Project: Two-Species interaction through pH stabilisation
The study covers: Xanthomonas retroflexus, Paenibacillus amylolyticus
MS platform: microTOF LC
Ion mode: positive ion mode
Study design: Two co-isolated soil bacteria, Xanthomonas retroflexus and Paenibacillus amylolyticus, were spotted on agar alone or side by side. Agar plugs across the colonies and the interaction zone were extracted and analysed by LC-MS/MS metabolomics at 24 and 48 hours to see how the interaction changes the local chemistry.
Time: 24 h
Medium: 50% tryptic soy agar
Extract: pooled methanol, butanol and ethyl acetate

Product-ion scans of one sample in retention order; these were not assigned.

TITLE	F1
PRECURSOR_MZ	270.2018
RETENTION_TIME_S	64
(98.064, 66)
(110.068, 51)
(113.113, 99)
(141.109, 103)
(166.128, 116)
(183.153, 657)
(184.159, 60)
(211.149, 999)
(212.152, 163)
(253.169, 63)
$$$$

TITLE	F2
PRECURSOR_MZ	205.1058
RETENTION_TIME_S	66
(115.061, 452)
(117.066, 268)
(118.071, 999)
(130.070, 149)
(132.086, 198)
(142.070, 267)
(143.078, 697)
(144.085, 317)
(146.065, 530)
(170.064, 118)
$$$$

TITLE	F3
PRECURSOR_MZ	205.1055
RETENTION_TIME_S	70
(115.060, 306)
(117.064, 328)
(118.070, 999)
(130.070, 178)
(132.085, 164)
(142.071, 298)
(143.078, 631)
(144.086, 262)
(146.066, 488)
(170.065, 163)
$$$$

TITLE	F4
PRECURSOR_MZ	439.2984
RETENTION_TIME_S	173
(120.086, 62)
(126.062, 83)
(183.156, 104)
(211.147, 84)
(213.129, 44)
(229.160, 999)
(230.162, 132)
(326.212, 671)
(327.213, 108)
$$$$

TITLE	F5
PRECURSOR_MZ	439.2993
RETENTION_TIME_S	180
(98.066, 36)
(126.060, 24)
(183.153, 366)
(195.117, 26)
(211.149, 362)
(213.133, 23)
(229.160, 999)
(230.163, 162)
(326.211, 803)
(327.214, 169)
$$$$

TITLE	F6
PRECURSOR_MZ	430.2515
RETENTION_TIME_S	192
(115.045, 38)
(123.122, 35)
(159.071, 196)
(173.135, 30)
(216.129, 999)
(217.133, 103)
(242.144, 46)
$$$$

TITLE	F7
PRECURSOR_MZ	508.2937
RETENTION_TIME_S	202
(136.081, 484)
(155.088, 517)
(183.155, 355)
(217.138, 677)
(233.134, 335)
(244.169, 981)
(252.139, 334)
(261.129, 251)
(337.226, 999)
(365.222, 440)
$$$$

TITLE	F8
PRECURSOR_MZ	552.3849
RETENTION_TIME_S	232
(183.154, 337)
(184.161, 28)
(211.150, 579)
(212.153, 56)
(229.159, 999)
(230.162, 194)
(306.220, 66)
(324.233, 87)
(325.240, 32)
(342.241, 44)
$$$$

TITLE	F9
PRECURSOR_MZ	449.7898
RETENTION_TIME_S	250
(155.088, 99)
(169.114, 305)
(183.156, 107)
(197.108, 229)
(214.135, 353)
(311.189, 139)
(413.231, 318)
(430.256, 999)
(431.261, 278)
(441.224, 104)
$$$$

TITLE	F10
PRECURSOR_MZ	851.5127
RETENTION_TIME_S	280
(169.139, 651)
(183.153, 251)
(211.150, 420)
(231.174, 455)
(338.138, 547)
(409.210, 688)
(437.203, 999)
(438.205, 217)
(441.308, 300)
(550.288, 232)
$$$$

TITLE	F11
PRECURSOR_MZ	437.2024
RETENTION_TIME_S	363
(223.207, 31)
(266.252, 154)
(297.246, 999)
(298.249, 132)
(303.126, 110)
(304.127, 35)
$$$$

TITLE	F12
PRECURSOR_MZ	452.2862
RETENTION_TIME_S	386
(98.988, 15)
(109.106, 16)
(121.106, 15)
(219.217, 22)
(237.227, 29)
(280.269, 165)
(281.271, 28)
(311.262, 999)
(312.266, 221)
(313.269, 24)
$$$$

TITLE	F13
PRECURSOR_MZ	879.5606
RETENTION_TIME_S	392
(216.067, 34)
(268.269, 56)
(299.261, 999)
(300.266, 183)
(379.227, 89)
(419.216, 26)
(422.268, 174)
(423.269, 49)
(440.278, 282)
(441.281, 51)
$$$$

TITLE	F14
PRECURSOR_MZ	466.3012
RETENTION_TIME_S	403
(155.019, 22)
(251.243, 30)
(294.283, 149)
(295.290, 33)
(325.278, 999)
(326.282, 239)
$$$$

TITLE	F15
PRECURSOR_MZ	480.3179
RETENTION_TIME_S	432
(265.256, 41)
(308.299, 183)
(309.299, 43)
(339.293, 999)
(340.296, 220)
(341.299, 51)
$$$$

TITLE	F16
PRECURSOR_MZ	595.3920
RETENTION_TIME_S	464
(109.107, 162)
(453.359, 999)
(454.362, 174)
$$$$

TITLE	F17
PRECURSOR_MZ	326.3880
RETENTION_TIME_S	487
(186.227, 999)
$$$$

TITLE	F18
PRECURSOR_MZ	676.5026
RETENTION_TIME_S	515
(109.107, 32)
(225.224, 48)
(237.225, 127)
(268.268, 119)
(280.270, 51)
(299.263, 49)
(311.261, 36)
(535.471, 999)
(536.476, 355)
(537.484, 134)
$$$$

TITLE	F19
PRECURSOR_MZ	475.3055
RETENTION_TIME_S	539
(147.120, 38)
(251.051, 994)
(252.053, 130)
(307.113, 999)
(308.118, 195)
(363.175, 739)
(364.176, 233)
$$$$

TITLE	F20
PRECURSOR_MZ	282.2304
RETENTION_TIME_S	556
(106.070, 52)
(133.094, 25)
(134.102, 999)
(135.106, 103)
(170.102, 23)
(210.132, 203)
(211.142, 273)
(212.145, 46)
(222.125, 18)
(224.148, 17)
$$$$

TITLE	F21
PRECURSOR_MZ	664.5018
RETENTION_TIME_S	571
(95.089, 63)
(137.137, 43)
(237.223, 41)
(268.268, 160)
(299.264, 165)
(521.456, 304)
(522.456, 116)
(523.473, 999)
(524.473, 427)
(525.481, 92)
$$$$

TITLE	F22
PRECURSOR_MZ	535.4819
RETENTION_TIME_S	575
(250.067, 180)
(306.130, 352)
(307.131, 123)
(362.191, 999)
(363.187, 255)
(418.252, 414)
(419.254, 103)
(474.324, 62)
(496.295, 981)
(497.297, 227)
$$$$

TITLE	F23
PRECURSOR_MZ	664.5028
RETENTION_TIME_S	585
(95.090, 40)
(268.268, 160)
(269.271, 40)
(299.263, 124)
(300.268, 49)
(521.459, 204)
(522.461, 86)
(523.472, 999)
(524.477, 370)
(525.476, 64)
$$$$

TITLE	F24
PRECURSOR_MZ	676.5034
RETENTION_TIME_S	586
(123.121, 45)
(135.122, 37)
(237.228, 86)
(268.269, 100)
(280.270, 80)
(299.258, 77)
(535.471, 999)
(536.477, 293)
(537.487, 404)
(538.490, 70)
$$$$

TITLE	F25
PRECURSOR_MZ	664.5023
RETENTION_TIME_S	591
(95.090, 50)
(111.124, 35)
(268.266, 114)
(299.261, 116)
(300.268, 35)
(521.453, 169)
(522.456, 64)
(523.471, 999)
(524.474, 361)
(525.478, 62)
$$$$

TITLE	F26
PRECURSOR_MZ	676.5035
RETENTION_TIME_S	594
(95.090, 55)
(237.226, 119)
(268.270, 76)
(280.268, 59)
(299.262, 79)
(311.264, 45)
(535.470, 999)
(536.474, 393)
(537.483, 481)
(538.488, 136)
$$$$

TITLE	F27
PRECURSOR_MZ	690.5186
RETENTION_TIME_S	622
(135.120, 81)
(219.213, 78)
(237.225, 286)
(280.269, 140)
(311.260, 160)
(547.472, 833)
(548.476, 349)
(549.488, 999)
(550.487, 374)
(551.492, 96)
$$$$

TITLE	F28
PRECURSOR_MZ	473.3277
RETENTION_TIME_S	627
(173.042, 17)
(249.073, 244)
(250.074, 31)
(305.134, 538)
(306.137, 71)
(361.195, 999)
(362.199, 241)
(363.198, 27)
(417.256, 109)
(418.262, 27)
$$$$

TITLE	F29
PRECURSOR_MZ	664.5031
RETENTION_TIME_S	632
(95.090, 29)
(207.220, 43)
(225.224, 35)
(268.268, 133)
(299.261, 115)
(521.456, 156)
(522.456, 64)
(523.471, 999)
(524.476, 406)
(525.474, 49)
$$$$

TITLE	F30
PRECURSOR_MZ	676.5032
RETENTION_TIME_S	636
(237.226, 148)
(268.268, 125)
(280.269, 72)
(299.262, 118)
(338.347, 124)
(533.447, 83)
(535.471, 999)
(536.474, 371)
(537.486, 871)
(538.491, 270)
$$$$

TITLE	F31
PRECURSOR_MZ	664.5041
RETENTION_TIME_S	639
(95.089, 53)
(109.104, 64)
(123.125, 43)
(268.270, 196)
(299.263, 110)
(521.458, 102)
(522.462, 44)
(523.472, 999)
(524.475, 412)
(525.476, 67)
$$$$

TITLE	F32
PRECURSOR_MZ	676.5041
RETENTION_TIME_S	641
(95.090, 68)
(237.227, 106)
(268.272, 84)
(280.267, 75)
(299.260, 90)
(533.458, 59)
(535.470, 999)
(536.475, 312)
(537.486, 803)
(538.488, 220)
$$$$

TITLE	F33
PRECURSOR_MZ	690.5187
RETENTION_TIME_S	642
(223.069, 120)
(237.225, 170)
(280.268, 150)
(299.066, 100)
(311.263, 131)
(547.470, 840)
(548.473, 296)
(549.487, 999)
(550.490, 474)
(551.495, 96)
$$$$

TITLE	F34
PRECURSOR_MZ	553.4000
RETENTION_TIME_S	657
(369.211, 767)
(551.372, 999)
$$$$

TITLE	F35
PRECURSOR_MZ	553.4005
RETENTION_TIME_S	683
(263.202, 72)
(312.175, 34)
(313.184, 999)
(314.186, 161)
(315.182, 53)
(550.624, 10)
(551.372, 11)
$$$$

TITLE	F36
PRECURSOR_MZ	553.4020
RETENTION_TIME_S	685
(263.204, 73)
(264.202, 10)
(312.181, 26)
(313.185, 999)
(314.188, 204)
(315.185, 51)
(401.167, 19)
(551.370, 11)
$$$$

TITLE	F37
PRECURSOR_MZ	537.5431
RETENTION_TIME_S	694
(254.254, 31)
(281.299, 153)
(282.285, 999)
(283.286, 135)
(284.290, 38)
(299.310, 124)
$$$$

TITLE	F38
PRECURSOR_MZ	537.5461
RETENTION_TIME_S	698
(281.297, 177)
(282.284, 999)
(283.288, 131)
(299.063, 52)
(299.313, 76)
$$$$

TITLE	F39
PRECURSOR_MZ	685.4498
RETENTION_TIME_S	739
(496.267, 999)
(497.278, 589)
(552.325, 711)
(553.338, 550)
(683.421, 541)
$$$$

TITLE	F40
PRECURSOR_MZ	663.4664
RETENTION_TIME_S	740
(327.083, 77)
(383.143, 137)
(439.202, 447)
(440.207, 109)
(495.265, 999)
(496.267, 320)
(551.325, 540)
(552.331, 213)
(607.390, 156)
(608.392, 82)
$$$$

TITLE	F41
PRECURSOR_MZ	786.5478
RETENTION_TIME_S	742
(123.098, 128)
(124.092, 999)
(439.202, 107)
(495.268, 438)
(496.264, 128)
(551.325, 383)
(552.331, 162)
(607.389, 322)
(608.390, 164)
(663.439, 96)
$$$$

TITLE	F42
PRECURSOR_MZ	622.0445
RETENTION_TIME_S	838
(331.967, 29)
(393.983, 41)
(413.989, 23)
(415.985, 20)
(456.000, 27)
(476.003, 40)
(477.999, 52)
(540.020, 140)
(558.030, 43)
(622.045, 999)
$$$$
